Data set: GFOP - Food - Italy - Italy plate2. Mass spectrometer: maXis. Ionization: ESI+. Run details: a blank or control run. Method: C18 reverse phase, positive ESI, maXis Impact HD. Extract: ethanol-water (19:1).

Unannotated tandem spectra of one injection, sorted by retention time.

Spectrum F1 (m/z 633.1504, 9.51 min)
223.0640/735
225.0587/718
285.0106/576
299.0605/539
300.0616/447
355.0702/1150
356.0724/571
357.0657/1237
358.0738/450
633.1506/10000

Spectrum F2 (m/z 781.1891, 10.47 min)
184.0732/4028
299.0615/714
300.0663/439
355.0699/637
356.0672/651
357.0676/732
359.0249/439
361.0260/790
431.0835/472
781.1876/10000

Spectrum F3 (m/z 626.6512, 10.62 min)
416.9718/504
477.9901/842
540.0097/560
541.0126/1140
542.0129/787
559.0198/636
622.0223/828
623.0305/10000
624.0331/8174
625.0327/979

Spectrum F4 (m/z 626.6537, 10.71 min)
476.9932/504
477.9935/883
478.9870/640
541.0089/1060
542.0157/822
559.0157/607
622.0255/467
623.0323/10000
624.0378/7710
625.0402/1083

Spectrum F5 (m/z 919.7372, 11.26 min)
319.2253/760
602.5214/337
637.4825/463
638.4859/329
640.4973/380
919.7377/10000

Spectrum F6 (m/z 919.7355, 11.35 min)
319.2224/1008
320.2209/285
601.5380/330
637.4822/457
639.4911/407
919.7349/10000

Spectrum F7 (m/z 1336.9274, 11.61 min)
307.2628/1655
309.2799/5463
310.2817/1526
1334.4507/476
1334.9462/557
1336.9274/10000

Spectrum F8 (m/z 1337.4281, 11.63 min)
307.2646/642
309.2788/3398
310.2824/685
1334.4097/218
1334.9440/335
1335.4459/433
1337.4270/10000

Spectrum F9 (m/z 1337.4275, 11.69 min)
265.2524/251
307.2623/966
309.2791/3628
310.2829/824
1335.4644/526
1337.4299/10000

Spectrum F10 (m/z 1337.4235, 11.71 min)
265.2554/210
307.2625/905
308.2640/251
309.2790/3030
310.2840/548
353.3020/233
1254.3810/274
1334.4824/218
1334.9480/259
1337.4280/10000

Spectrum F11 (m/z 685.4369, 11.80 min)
685.4368/10000

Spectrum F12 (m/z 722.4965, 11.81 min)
495.2652/759
551.3276/822
552.3322/567
607.3903/1141
608.3978/445
663.4565/829
685.4366/10000
686.4409/2549

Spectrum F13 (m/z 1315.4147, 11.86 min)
265.2489/243
307.2637/667
309.2788/2203
310.2791/526
311.2934/233
1311.4336/274
1311.9099/279
1312.4398/446
1312.9612/318
1315.4183/10000

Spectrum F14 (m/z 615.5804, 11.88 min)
613.4341/176
615.5807/10000

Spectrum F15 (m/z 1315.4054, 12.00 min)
307.2640/541
308.2694/265
309.2784/2123
310.2820/479
1311.9152/506
1312.4414/388
1312.8707/212
1312.9298/372
1313.4424/285
1315.4167/10000

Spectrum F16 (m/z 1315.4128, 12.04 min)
307.2643/582
308.2722/202
309.2781/1838
310.2843/595
1311.9196/248
1312.4172/456
1312.9473/373
1313.4213/308
1313.9067/226
1315.4167/10000

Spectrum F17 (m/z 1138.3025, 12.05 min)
307.2662/507
309.2806/1282
310.2794/417
1134.8065/1187
1135.3179/1804
1135.8164/449
1136.3329/765
1138.3003/10000

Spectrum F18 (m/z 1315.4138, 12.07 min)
307.2604/464
308.2721/245
309.2782/2561
310.2802/617
1311.9047/373
1312.4042/294
1312.9359/321
1313.4449/346
1315.4137/10000

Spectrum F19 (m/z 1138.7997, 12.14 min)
307.2630/748
309.2838/807
1134.8040/672
1135.3077/1143
1135.8146/1008
1136.3318/548
1138.8042/10000

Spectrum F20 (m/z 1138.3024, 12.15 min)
309.2797/922
1055.2495/472
1134.3021/336
1134.8109/804
1135.2987/966
1135.7974/363
1136.3159/1175
1138.3014/10000

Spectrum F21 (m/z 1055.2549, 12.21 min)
309.2775/1390
1052.7363/554
1055.2534/10000

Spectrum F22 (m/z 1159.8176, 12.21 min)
309.2782/748
1077.7502/757
1156.8087/911
1157.3191/1066
1157.8286/1401
1158.2997/705
1159.8149/10000

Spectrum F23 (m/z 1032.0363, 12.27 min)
309.2791/2583
310.2805/1067
1032.0339/10000

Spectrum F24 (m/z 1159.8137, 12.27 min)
307.2623/947
309.2829/972
1157.3290/1201
1157.8202/395
1159.8142/10000

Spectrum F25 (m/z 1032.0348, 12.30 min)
309.2785/1564
1008.6854/493
1032.0326/10000

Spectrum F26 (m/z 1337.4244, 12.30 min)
307.2618/358
309.2781/1927
310.2836/456
1334.4379/201
1334.9495/222
1335.4521/424
1337.4266/10000

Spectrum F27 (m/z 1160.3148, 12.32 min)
309.2852/978
1156.8282/572
1157.3160/777
1157.8386/438
1160.3176/10000

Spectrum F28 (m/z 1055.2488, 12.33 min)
309.2793/795
1032.0210/580
1051.7358/502
1052.0402/534
1052.3715/515
1052.7161/606
1055.2539/10000

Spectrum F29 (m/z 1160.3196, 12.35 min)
309.2793/872
310.2787/459
1156.8225/720
1157.3291/919
1157.8306/706
1158.3215/488
1160.3174/10000

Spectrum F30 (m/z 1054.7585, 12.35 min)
309.2800/1154
1009.0170/612
1051.6962/550
1052.0409/744
1052.3950/814
1054.7482/10000
